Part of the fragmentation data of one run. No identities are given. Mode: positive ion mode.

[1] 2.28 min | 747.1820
123.045 = 289; 127.039 = 340; 139.039 = 241; 151.040 = 186; 153.018 = 82; 155.037 = 63; 179.034 = 192; 247.061 = 40; 263.055 = 190; 273.076 = 181;
275.054 = 435; 276.059 = 63; 277.073 = 87; 287.055 = 1000; 288.059 = 174; 289.071 = 131; 291.086 = 48; 299.056 = 205; 305.067 = 749; 306.069 = 109;
317.066 = 432; 318.072 = 74; 391.080 = 68; 409.093 = 293; 425.087 = 614; 426.089 = 198; 427.085 = 48; 427.108 = 47; 443.098 = 587; 444.100 = 108;
451.099 = 44; 455.098 = 64; 559.122 = 44; 577.137 = 48; 579.114 = 215; 580.117 = 70

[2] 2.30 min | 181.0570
95.976 = 63; 96.958 = 32; 97.969 = 1000; 98.963 = 148; 98.974 = 51; 100.933 = 142; 100.956 = 75; 101.949 = 38; 113.964 = 85; 141.959 = 385;
142.960 = 44; 155.050 = 36; 163.040 = 76; 163.059 = 47; 165.019 = 151

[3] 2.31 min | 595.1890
325.070 = 109; 337.072 = 84; 355.082 = 171; 379.082 = 212; 380.082 = 45; 391.078 = 61; 403.081 = 51; 409.091 = 275; 410.097 = 78; 421.091 = 157;
427.103 = 301; 428.104 = 80; 439.101 = 252; 440.108 = 69; 445.106 = 68; 457.112 = 1000; 458.116 = 267; 459.118 = 50; 475.123 = 262; 476.127 = 85;
481.113 = 237; 482.116 = 77; 499.124 = 196; 500.128 = 69; 505.112 = 64; 511.123 = 261; 512.128 = 69; 523.123 = 196; 524.127 = 65; 529.134 = 142;
541.135 = 318; 542.138 = 103; 559.144 = 310; 560.147 = 115; 577.154 = 327; 578.159 = 94

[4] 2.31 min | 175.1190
55.934 = 119; 72.938 = 96; 84.044 = 271; 96.960 = 131; 107.014 = 105; 107.086 = 99; 108.066 = 199; 116.924 = 99; 117.008 = 112; 117.030 = 327;
117.934 = 194; 118.089 = 112; 119.050 = 158; 119.087 = 333; 121.065 = 208; 121.085 = 103; 121.101 = 124; 123.045 = 271; 132.065 = 101; 133.029 = 239;
133.102 = 550; 136.016 = 94; 145.030 = 659; 145.063 = 98; 146.034 = 252; 147.043 = 234; 149.024 = 370; 149.061 = 238; 149.084 = 106; 151.037 = 115;
153.007 = 159; 158.082 = 1000; 159.089 = 114; 161.059 = 143

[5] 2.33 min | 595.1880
139.038 = 60; 147.045 = 103; 325.067 = 112; 341.982 = 98; 355.080 = 142; 361.973 = 118; 367.961 = 83; 379.082 = 182; 380.085 = 68; 385.970 = 88;
386.978 = 115; 409.091 = 329; 410.095 = 73; 421.093 = 138; 422.086 = 78; 425.088 = 57; 427.102 = 287; 439.102 = 266; 457.113 = 1000; 458.117 = 246;
475.121 = 276; 476.132 = 70; 481.113 = 202; 482.112 = 105; 499.124 = 206; 505.110 = 103; 511.124 = 221; 512.003 = 88; 513.003 = 73; 523.124 = 154;
529.132 = 196; 541.136 = 306; 559.141 = 304; 560.143 = 120; 577.156 = 372; 578.160 = 114

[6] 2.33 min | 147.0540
91.055 = 406; 119.050 = 1000; 120.053 = 90

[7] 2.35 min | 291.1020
123.045 = 445; 124.049 = 38; 139.040 = 1000; 140.043 = 82; 147.044 = 157; 151.040 = 34; 163.039 = 37; 165.055 = 208; 207.066 = 152

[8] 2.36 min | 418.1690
139.040 = 47; 177.055 = 31; 205.050 = 184; 229.049 = 32; 250.108 = 1000; 251.111 = 159; 262.108 = 160; 274.108 = 47; 327.087 = 92; 355.083 = 74;
400.141 = 164; 401.141 = 46

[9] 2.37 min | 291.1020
123.045 = 446; 124.048 = 38; 139.040 = 1000; 139.075 = 51; 140.043 = 76; 147.045 = 160; 165.055 = 203; 207.066 = 144

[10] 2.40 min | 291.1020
123.045 = 455; 124.048 = 35; 139.040 = 1000; 140.043 = 100; 147.045 = 151; 151.041 = 36; 165.055 = 211; 207.066 = 151

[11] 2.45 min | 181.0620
56.941 = 42; 95.974 = 47; 97.969 = 1000; 98.961 = 116; 98.973 = 73; 99.969 = 52; 100.930 = 38; 100.957 = 91; 113.966 = 96; 121.025 = 36;
135.043 = 77; 139.039 = 66; 140.993 = 33; 141.959 = 317; 145.029 = 62; 151.071 = 30; 163.040 = 122; 165.016 = 75; 166.048 = 47; 181.065 = 154

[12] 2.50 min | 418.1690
139.040 = 33; 177.055 = 33; 205.049 = 178; 250.108 = 1000; 251.111 = 161; 262.108 = 142; 274.107 = 45; 327.086 = 77; 355.080 = 49; 400.139 = 172;
401.142 = 45

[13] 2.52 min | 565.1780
325.071 = 117; 337.071 = 65; 349.071 = 60; 355.081 = 77; 379.081 = 306; 380.084 = 70; 391.081 = 188; 397.092 = 187; 409.092 = 737; 410.095 = 170;
415.101 = 87; 421.090 = 76; 427.102 = 1000; 428.106 = 266; 433.093 = 104; 439.102 = 78; 445.110 = 241; 451.102 = 127; 457.112 = 241; 458.114 = 69;
463.102 = 68; 469.113 = 210; 470.115 = 61; 475.113 = 166; 481.113 = 395; 482.117 = 117; 493.112 = 234; 494.116 = 62; 499.124 = 395; 500.127 = 114;
511.124 = 792; 512.127 = 235; 529.134 = 631; 530.137 = 194; 547.144 = 482; 548.147 = 146

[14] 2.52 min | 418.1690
205.050 = 150; 250.108 = 1000; 251.111 = 148; 262.108 = 109; 274.107 = 34; 327.087 = 50; 355.083 = 45; 400.140 = 155; 401.141 = 38

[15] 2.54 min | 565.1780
325.071 = 120; 337.069 = 54; 349.073 = 42; 355.082 = 72; 379.081 = 249; 380.084 = 59; 391.082 = 181; 392.084 = 44; 397.093 = 56; 409.092 = 667;
410.095 = 157; 415.099 = 42; 427.102 = 1000; 428.106 = 232; 429.108 = 48; 433.095 = 73; 439.101 = 46; 445.110 = 127; 451.103 = 42; 457.111 = 131;
463.102 = 56; 469.112 = 57; 475.116 = 134; 481.113 = 331; 482.116 = 82; 493.113 = 142; 494.116 = 40; 499.123 = 304; 500.128 = 93; 511.123 = 659;
512.126 = 228; 513.129 = 44; 529.134 = 485; 530.138 = 159; 547.145 = 302; 548.148 = 98

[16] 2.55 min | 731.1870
123.045 = 351; 127.040 = 538; 139.040 = 386; 151.040 = 237; 153.017 = 127; 163.039 = 250; 179.033 = 70; 247.061 = 483; 259.059 = 238; 261.070 = 70;
271.059 = 448; 272.063 = 66; 273.075 = 304; 274.083 = 54; 275.055 = 566; 287.055 = 426; 288.060 = 75; 289.071 = 1000; 290.070 = 130; 291.080 = 121;
301.072 = 434; 302.076 = 83; 391.076 = 83; 393.094 = 115; 409.092 = 884; 410.095 = 276; 411.101 = 84; 421.088 = 62; 427.103 = 514; 428.108 = 147;
435.110 = 55; 443.097 = 193; 543.129 = 99; 563.121 = 119; 579.110 = 244; 731.176 = 72

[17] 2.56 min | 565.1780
325.071 = 145; 337.070 = 83; 349.069 = 82; 355.079 = 101; 379.081 = 362; 391.081 = 237; 397.093 = 305; 409.092 = 798; 410.095 = 187; 415.101 = 165;
421.092 = 122; 427.103 = 1000; 428.105 = 238; 433.094 = 125; 439.102 = 126; 445.109 = 274; 446.112 = 84; 451.103 = 175; 457.111 = 279; 458.114 = 78;
463.104 = 104; 469.114 = 269; 470.114 = 84; 475.104 = 128; 481.113 = 455; 482.116 = 131; 493.113 = 303; 494.114 = 84; 499.124 = 446; 500.128 = 155;
511.124 = 851; 512.128 = 246; 529.135 = 719; 530.139 = 197; 547.145 = 544; 548.147 = 165

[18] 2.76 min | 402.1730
123.046 = 31; 139.039 = 81; 153.019 = 33; 177.055 = 138; 205.050 = 139; 210.966 = 41; 219.067 = 32; 222.968 = 33; 250.107 = 1000; 251.101 = 32;
251.115 = 74; 262.108 = 170; 263.106 = 33; 274.110 = 46; 297.086 = 31; 314.990 = 63; 316.972 = 38; 317.980 = 154; 318.987 = 41; 329.091 = 37;
333.005 = 71; 339.086 = 67; 341.037 = 40; 342.990 = 90; 343.077 = 36; 361.001 = 311; 362.003 = 63; 384.115 = 31; 384.139 = 256; 385.148 = 73;
386.155 = 39

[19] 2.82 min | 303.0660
111.009 = 38; 133.029 = 41; 139.040 = 153; 151.039 = 48; 153.020 = 437; 153.054 = 50; 154.022 = 33; 161.024 = 70; 177.056 = 72; 179.034 = 1000;
180.037 = 87; 203.034 = 115; 269.042 = 31; 287.055 = 203; 288.060 = 32

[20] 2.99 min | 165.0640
67.934 = 61; 68.994 = 35; 81.033 = 30; 83.928 = 121; 83.938 = 50; 84.010 = 59; 84.937 = 130; 84.960 = 302; 85.945 = 39; 91.057 = 42;
94.965 = 74; 96.960 = 36; 108.963 = 78; 113.965 = 147; 123.046 = 106; 124.957 = 1000; 125.091 = 30; 125.957 = 156; 125.968 = 57; 126.956 = 239;
126.977 = 32; 127.053 = 57; 127.965 = 45; 137.026 = 41; 139.042 = 51; 140.059 = 59; 142.968 = 116; 147.041 = 82

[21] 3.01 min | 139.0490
60.988 = 52; 65.038 = 74; 67.055 = 49; 68.997 = 67; 70.014 = 66; 80.946 = 49; 83.049 = 77; 93.033 = 233; 95.049 = 142; 96.963 = 51;
97.030 = 72; 97.969 = 60; 98.962 = 799; 98.985 = 386; 100.960 = 219; 102.015 = 1000; 108.966 = 46; 111.045 = 356; 112.077 = 82; 115.053 = 105;
115.068 = 41; 116.054 = 62; 120.023 = 103; 120.042 = 81; 121.030 = 399; 121.975 = 55

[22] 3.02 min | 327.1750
103.058 = 38; 121.066 = 33; 131.049 = 160; 133.066 = 447; 135.080 = 55; 137.061 = 931; 138.062 = 58; 138.071 = 31; 139.039 = 50; 145.060 = 33;
151.077 = 269; 163.041 = 45; 163.076 = 1000; 164.076 = 104; 175.083 = 52; 179.036 = 98; 179.072 = 49; 187.079 = 32; 189.092 = 63; 203.108 = 84;
263.106 = 98; 287.056 = 96; 295.133 = 273; 296.134 = 67; 299.051 = 36; 299.072 = 31; 313.142 = 32

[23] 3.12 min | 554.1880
123.045 = 41; 139.039 = 35; 205.050 = 89; 250.108 = 1000; 251.112 = 161; 262.108 = 131; 264.086 = 113; 273.076 = 159; 274.078 = 38; 282.097 = 141;
384.145 = 105; 416.133 = 102

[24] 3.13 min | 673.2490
139.040 = 177; 140.043 = 49; 153.018 = 41; 158.083 = 49; 163.042 = 72; 175.108 = 780; 176.113 = 79; 179.071 = 1000; 180.075 = 125; 191.071 = 124;
219.101 = 30; 329.107 = 181; 330.110 = 40; 499.125 = 349; 500.128 = 81; 581.153 = 47; 582.169 = 33; 613.201 = 34

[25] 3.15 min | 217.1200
83.050 = 92; 89.060 = 39; 101.061 = 82; 111.045 = 531; 112.048 = 34; 127.076 = 58; 129.056 = 37; 155.071 = 1000; 156.074 = 95; 173.082 = 669;
174.086 = 64; 199.098 = 66

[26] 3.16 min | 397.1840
137.059 = 468; 151.078 = 110; 161.056 = 41; 191.072 = 59; 213.092 = 93; 215.108 = 67; 225.089 = 46; 243.101 = 298; 255.103 = 41; 273.114 = 1000;
274.118 = 179; 303.104 = 51; 305.114 = 49; 307.101 = 79; 308.103 = 89; 318.053 = 46; 318.123 = 39; 319.129 = 41; 321.113 = 36; 325.112 = 65;
334.123 = 42; 335.129 = 125; 336.137 = 102; 337.139 = 36; 339.970 = 49; 347.132 = 37; 349.141 = 81; 351.122 = 308; 352.127 = 86; 353.138 = 97;
354.145 = 483; 355.150 = 127; 361.147 = 49; 367.155 = 85; 379.158 = 246; 380.154 = 52

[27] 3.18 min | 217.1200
83.049 = 108; 89.060 = 45; 101.060 = 101; 111.045 = 506; 112.047 = 39; 113.061 = 31; 127.076 = 61; 129.055 = 46; 136.932 = 32; 155.071 = 1000;
156.074 = 86; 173.082 = 689; 174.085 = 53; 177.092 = 394; 189.092 = 74; 199.097 = 88

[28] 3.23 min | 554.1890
123.042 = 31; 139.039 = 37; 217.046 = 44; 250.109 = 231; 251.112 = 43; 262.107 = 1000; 263.111 = 178; 311.091 = 43; 339.085 = 146; 384.143 = 260;
385.147 = 60

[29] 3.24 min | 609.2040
301.071 = 1000; 302.074 = 194; 303.051 = 48; 303.082 = 49; 463.123 = 687; 464.128 = 190; 465.128 = 49

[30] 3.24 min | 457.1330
123.045 = 1000; 124.048 = 87; 139.040 = 697; 140.044 = 57; 151.040 = 146; 167.035 = 507; 168.038 = 44; 273.076 = 141; 291.086 = 31

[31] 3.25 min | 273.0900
107.051 = 52; 111.007 = 37; 123.045 = 1000; 124.047 = 88; 135.043 = 58; 139.040 = 133; 147.044 = 279; 148.051 = 34; 151.041 = 49; 153.019 = 275;
154.019 = 31; 163.040 = 78; 163.073 = 50; 175.109 = 57; 189.053 = 41; 193.934 = 34; 231.065 = 61; 255.064 = 94; 271.061 = 49

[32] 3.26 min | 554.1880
205.049 = 87; 250.108 = 1000; 251.111 = 155; 262.107 = 136; 384.143 = 121; 385.148 = 32

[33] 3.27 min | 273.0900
107.049 = 105; 112.077 = 79; 123.044 = 1000; 124.044 = 100; 129.104 = 236; 133.104 = 72; 139.040 = 479; 147.044 = 524; 148.051 = 55; 149.057 = 92;
149.951 = 63; 150.953 = 65; 151.039 = 100; 153.017 = 767; 154.022 = 112; 157.099 = 128; 158.080 = 133; 158.995 = 58; 163.041 = 97; 163.069 = 45;
170.060 = 42; 175.107 = 219; 175.923 = 47; 176.921 = 51; 179.936 = 43; 189.052 = 59; 191.069 = 80; 191.934 = 67; 192.962 = 76; 193.930 = 128;
195.937 = 140; 208.970 = 69; 215.091 = 120; 231.064 = 92; 255.063 = 87; 256.119 = 59

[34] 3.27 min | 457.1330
123.044 = 1000; 124.048 = 48; 139.040 = 941; 140.043 = 87; 151.039 = 160; 153.019 = 50; 167.035 = 484; 168.040 = 34; 273.075 = 165; 274.078 = 34;
289.071 = 45

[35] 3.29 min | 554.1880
205.050 = 96; 250.107 = 1000; 251.111 = 159; 262.107 = 161; 263.109 = 31; 384.143 = 140; 385.151 = 35

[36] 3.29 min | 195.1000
72.937 = 30; 93.071 = 61; 105.071 = 39; 107.086 = 269; 113.964 = 151; 119.086 = 38; 121.064 = 35; 133.102 = 299; 134.107 = 39; 135.118 = 435;
136.123 = 34; 137.097 = 34; 138.067 = 272; 151.112 = 38; 161.097 = 298; 162.099 = 38; 179.107 = 1000; 180.111 = 101

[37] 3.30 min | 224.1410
58.065 = 36; 79.054 = 77; 93.071 = 261; 97.969 = 119; 101.949 = 83; 119.050 = 77; 121.066 = 326; 141.959 = 47; 142.978 = 39; 158.998 = 59;
163.076 = 39; 165.055 = 1000; 166.058 = 165; 182.963 = 33; 209.156 = 65

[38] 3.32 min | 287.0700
123.046 = 69; 127.039 = 39; 139.040 = 1000; 140.042 = 82; 147.044 = 49; 151.037 = 42; 153.019 = 133; 154.024 = 39; 159.015 = 36; 162.031 = 37;
163.040 = 322; 164.043 = 49; 177.060 = 32; 179.063 = 34; 179.075 = 52; 205.051 = 243; 206.055 = 35; 206.937 = 61; 208.956 = 47; 231.069 = 34;
247.065 = 30; 249.046 = 59; 269.082 = 112

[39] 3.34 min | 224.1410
79.055 = 61; 93.070 = 265; 97.969 = 206; 101.950 = 91; 119.051 = 48; 121.065 = 314; 131.050 = 31; 141.958 = 68; 158.999 = 33; 163.072 = 35;
165.055 = 1000; 166.060 = 111; 167.070 = 216; 168.076 = 38; 177.055 = 138

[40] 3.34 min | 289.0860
81.073 = 32; 107.050 = 35; 107.085 = 35; 109.103 = 35; 111.009 = 38; 123.044 = 81; 123.056 = 35; 135.114 = 44; 139.040 = 1000; 140.044 = 76;
147.049 = 33; 151.040 = 68; 151.120 = 34; 153.022 = 69; 163.038 = 262; 165.040 = 62; 176.989 = 37; 179.066 = 65; 180.075 = 34; 193.158 = 40;
204.009 = 34; 205.050 = 137; 206.938 = 71; 207.065 = 72; 208.966 = 38; 216.092 = 32; 227.059 = 35; 245.039 = 36; 247.058 = 64; 249.047 = 94;
249.081 = 35; 263.064 = 34; 271.058 = 52; 271.140 = 42; 273.083 = 51; 273.188 = 36

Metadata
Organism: Camellia sinensis
Sample: material: green tea
Dataset: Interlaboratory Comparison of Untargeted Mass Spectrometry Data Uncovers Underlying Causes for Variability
